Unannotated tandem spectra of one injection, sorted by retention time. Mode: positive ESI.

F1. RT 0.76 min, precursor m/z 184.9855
(82.026 17%) | (90.944 26%) | (99.947 21%) | (114.958 52%) | (115.966 21%) | (116.973 34%) | (117.979 26%) | (127.972 22%) | (128.951 29%) | (132.970 32%) | (133.971 22%) | (134.959 23%) | (140.992 20%) | (141.959 72%) | (142.961 48%) | (143.959 51%) | (148.962 18%) | (159.969 64%) | (160.972 68%) | (161.971 100%) | (162.970 22%) | (162.996 19%) | (163.965 65%) | (177.981 25%) | (178.982 23%) | (179.981 62%) | (181.042 17%) | (181.953 78%)

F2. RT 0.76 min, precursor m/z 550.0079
(95.011 16%) | (115.959 61%) | (117.838 14%) | (117.964 14%) | (133.971 62%) | (160.833 14%) | (227.930 14%) | (229.912 17%) | (229.923 16%) | (256.963 14%) | (299.928 24%) | (301.806 13%) | (321.930 15%) | (323.225 15%) | (411.863 14%) | (433.943 15%) | (460.996 13%) | (525.989 22%) | (526.486 14%) | (526.990 100%) | (527.492 33%) | (527.988 19%) | (536.993 13%) | (537.512 22%) | (537.992 26%) | (538.502 31%) | (539.501 13%) | (545.960 13%)

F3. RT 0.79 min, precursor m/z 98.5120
(87.004 100%) | (96.009 57%) | (98.511 93%)

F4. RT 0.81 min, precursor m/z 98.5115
(98.058 95%) | (98.984 100%)

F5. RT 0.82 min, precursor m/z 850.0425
(173.989 22%) | (218.980 20%) | (227.921 25%) | (228.903 20%) | (236.995 26%) | (248.911 26%) | (259.938 17%) | (321.918 22%) | (338.925 20%) | (359.020 22%) | (380.023 24%) | (403.958 18%) | (411.939 17%) | (421.945 26%) | (465.776 21%) | (470.847 19%) | (523.954 18%) | (540.805 25%) | (565.971 18%) | (644.096 22%) | (650.808 20%) | (677.957 23%) | (693.967 18%) | (807.997 100%) | (808.146 22%) | (809.001 30%) | (809.458 23%) | (810.016 20%)

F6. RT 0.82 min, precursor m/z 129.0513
(86.021 79%) | (88.041 95%) | (109.968 33%) | (111.047 100%) | (121.032 67%) | (129.051 70%)

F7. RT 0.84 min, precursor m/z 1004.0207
(84.085 27%) | (481.030 25%) | (523.654 26%) | (555.825 14%) | (563.958 15%) | (585.699 16%) | (621.831 15%) | (636.866 12%) | (677.755 14%) | (692.846 15%) | (738.911 14%) | (769.971 21%) | (788.622 12%) | (789.990 12%) | (799.765 19%) | (845.717 20%) | (861.812 18%) | (875.810 12%) | (922.015 16%) | (923.016 13%) | (934.763 15%) | (943.989 100%) | (944.993 60%) | (945.417 18%) | (946.001 23%) | (946.873 15%) | (950.068 14%) | (955.449 12%)

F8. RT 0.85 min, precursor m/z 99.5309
(87.005 100%) | (92.026 78%)

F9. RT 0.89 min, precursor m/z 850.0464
(236.961 8%) | (238.964 12%) | (246.917 11%) | (247.936 11%) | (250.908 11%) | (263.008 11%) | (302.912 9%) | (311.198 11%) | (319.945 10%) | (383.005 15%) | (408.995 10%) | (431.992 9%) | (451.967 9%) | (461.970 9%) | (523.968 10%) | (543.972 13%) | (561.973 10%) | (563.958 8%) | (591.115 8%) | (655.940 10%) | (675.975 13%) | (676.979 9%) | (681.834 10%) | (727.688 8%) | (808.001 100%) | (809.010 15%) | (810.011 15%) | (850.047 32%)

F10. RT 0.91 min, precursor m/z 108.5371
(87.003 20%) | (89.505 19%) | (98.511 100%) | (99.516 18%)

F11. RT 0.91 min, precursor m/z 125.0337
(101.025 100%) | (102.969 63%) | (106.936 17%)

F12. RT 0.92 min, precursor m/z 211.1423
(89.058 43%) | (109.063 66%) | (120.050 36%) | (137.111 37%) | (150.071 40%) | (151.107 28%) | (151.851 11%) | (175.095 17%) | (176.098 42%) | (183.166 59%) | (191.995 31%) | (195.125 100%) | (195.918 12%) | (211.144 52%)

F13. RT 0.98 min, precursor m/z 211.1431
(123.043 57%) | (133.089 51%) | (149.057 51%) | (177.944 38%) | (192.103 48%) | (193.154 42%) | (195.122 100%) | (195.198 17%) | (195.929 52%) | (196.124 49%) | (197.228 41%) | (211.146 90%)

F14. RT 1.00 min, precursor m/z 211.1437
(82.031 15%) | (85.071 14%) | (86.095 37%) | (105.028 17%) | (105.043 33%) | (123.132 39%) | (133.088 24%) | (133.970 30%) | (143.994 26%) | (149.057 30%) | (165.104 34%) | (169.988 27%) | (175.111 25%) | (183.158 39%) | (183.983 25%) | (188.980 39%) | (189.998 24%) | (193.104 31%) | (194.122 25%) | (195.121 69%) | (196.124 38%) | (211.146 100%)

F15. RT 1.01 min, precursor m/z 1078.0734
(157.083 100%) | (159.063 24%) | (167.143 20%) | (516.722 23%) | (531.870 12%) | (532.026 17%) | (597.235 17%) | (624.774 15%) | (688.965 18%) | (689.784 18%) | (794.854 15%) | (804.918 15%) | (872.079 17%) | (872.508 12%) | (888.807 13%) | (905.484 15%) | (905.810 14%) | (910.816 19%) | (916.584 11%) | (920.856 23%) | (943.998 20%) | (945.008 17%) | (955.321 21%) | (978.507 11%) | (989.938 11%) | (1019.940 11%) | (1020.911 15%) | (1039.927 11%)

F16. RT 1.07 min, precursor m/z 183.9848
(88.933 23%) | (97.966 13%) | (108.970 8%) | (109.051 5%) | (109.099 20%) | (112.953 19%) | (113.967 20%) | (114.960 22%) | (116.972 16%) | (123.081 16%) | (124.077 20%) | (131.971 42%) | (141.960 11%) | (141.980 38%) | (142.968 28%) | (143.997 22%) | (144.044 8%) | (154.990 20%) | (155.067 13%) | (156.163 24%) | (157.994 19%) | (159.971 100%) | (160.976 22%) | (161.973 25%) | (162.011 29%) | (162.968 24%) | (167.105 12%) | (177.979 38%)

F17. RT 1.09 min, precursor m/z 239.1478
(89.075 85%) | (108.088 92%) | (109.130 97%) | (133.088 93%) | (179.068 67%) | (181.071 57%) | (190.986 92%) | (199.066 92%) | (205.011 100%) | (211.937 72%) | (217.084 79%)

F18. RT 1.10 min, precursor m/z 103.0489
(79.013 50%) | (88.024 100%) | (91.026 58%) | (103.050 46%)

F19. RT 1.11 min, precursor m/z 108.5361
(87.830 19%) | (89.507 31%) | (90.946 37%) | (98.514 100%)

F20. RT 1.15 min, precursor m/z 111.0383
(79.014 82%) | (87.002 82%) | (88.021 88%) | (92.127 100%) | (99.011 83%) | (99.963 91%)

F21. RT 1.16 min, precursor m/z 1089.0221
(152.010 23%) | (166.048 18%) | (167.040 25%) | (167.064 23%) | (168.041 100%) | (168.116 26%) | (169.043 31%) | (243.117 30%) | (605.634 31%) | (623.875 17%) | (656.612 18%) | (683.886 23%) | (721.624 17%) | (739.527 20%) | (742.985 17%) | (816.491 17%) | (862.349 19%) | (928.962 18%) | (934.909 17%) | (943.737 20%) | (943.987 32%) | (947.013 19%) | (952.189 21%) | (977.977 21%) | (1015.601 27%) | (1028.757 21%) | (1049.473 20%) | (1052.812 21%)

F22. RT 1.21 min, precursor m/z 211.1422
(82.079 17%) | (105.034 13%) | (132.102 27%) | (150.958 60%) | (169.045 30%) | (175.095 43%) | (175.145 41%) | (176.104 46%) | (183.153 47%) | (195.126 100%) | (211.145 99%)

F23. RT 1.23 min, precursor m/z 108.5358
(89.481 25%) | (96.012 31%) | (98.512 100%)

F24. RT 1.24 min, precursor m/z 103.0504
(81.031 67%) | (85.036 59%) | (88.020 100%)

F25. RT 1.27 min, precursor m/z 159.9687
(84.957 36%) | (118.065 49%) | (133.952 63%) | (133.991 33%) | (135.942 58%) | (140.959 44%) | (141.958 51%) | (143.997 32%) | (146.958 52%) | (159.968 100%)

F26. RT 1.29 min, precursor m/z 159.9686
(83.019 11%) | (90.950 44%) | (95.048 40%) | (97.966 40%) | (99.043 41%) | (102.085 46%) | (106.940 48%) | (106.993 43%) | (115.039 35%) | (116.972 49%) | (131.980 19%) | (141.960 66%) | (146.960 15%) | (154.956 36%) | (159.968 100%)

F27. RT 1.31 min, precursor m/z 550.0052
(115.956 100%) | (134.966 31%) | (185.956 24%) | (189.943 25%) | (247.942 24%) | (248.910 32%) | (257.881 37%) | (262.827 32%) | (263.956 28%) | (264.971 30%) | (276.064 34%) | (297.930 21%) | (308.762 5%) | (342.922 28%) | (350.882 25%) | (354.911 34%) | (362.800 35%) | (364.950 53%) | (367.877 32%) | (410.081 30%) | (440.102 40%) | (449.194 21%) | (452.935 28%) | (482.020 35%) | (525.976 19%) | (526.993 79%) | (531.502 58%) | (545.944 25%)

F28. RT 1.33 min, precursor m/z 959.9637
(245.155 11%) | (270.942 11%) | (284.973 15%) | (307.095 13%) | (353.920 11%) | (390.841 7%) | (395.469 21%) | (456.495 9%) | (481.427 10%) | (516.726 4%) | (569.025 5%) | (610.924 12%) | (614.787 13%) | (650.924 7%) | (687.014 3%) | (687.775 8%) | (713.960 9%) | (719.884 10%) | (727.746 9%) | (735.866 6%) | (744.530 13%) | (774.070 3%) | (811.676 6%) | (825.965 4%) | (870.904 6%) | (951.729 13%) | (957.994 16%) | (959.960 100%)

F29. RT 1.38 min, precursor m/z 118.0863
(117.000 19%) | (118.084 100%) | (118.102 22%)

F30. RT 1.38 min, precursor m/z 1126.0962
(144.075 8%) | (159.101 5%) | (164.915 8%) | (188.071 38%) | (189.074 9%) | (203.050 9%) | (205.097 100%) | (206.096 28%) | (367.865 5%) | (444.886 8%) | (483.929 6%) | (566.931 8%) | (616.711 6%) | (677.975 9%) | (739.971 8%) | (764.889 5%) | (765.736 6%) | (847.088 5%) | (858.944 5%) | (875.040 7%) | (883.953 6%) | (922.011 45%) | (923.012 6%) | (923.980 9%) | (943.990 7%) | (1026.884 6%) | (1044.836 7%) | (1070.937 5%)

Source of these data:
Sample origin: Homo sapiens
Mass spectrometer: maXis
Treatment: common beauty products applied
Material: skin swab, Armpit
Time: week 6
Method: C18 positive ESI, maXis Q-TOF
Clinical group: healthy
Data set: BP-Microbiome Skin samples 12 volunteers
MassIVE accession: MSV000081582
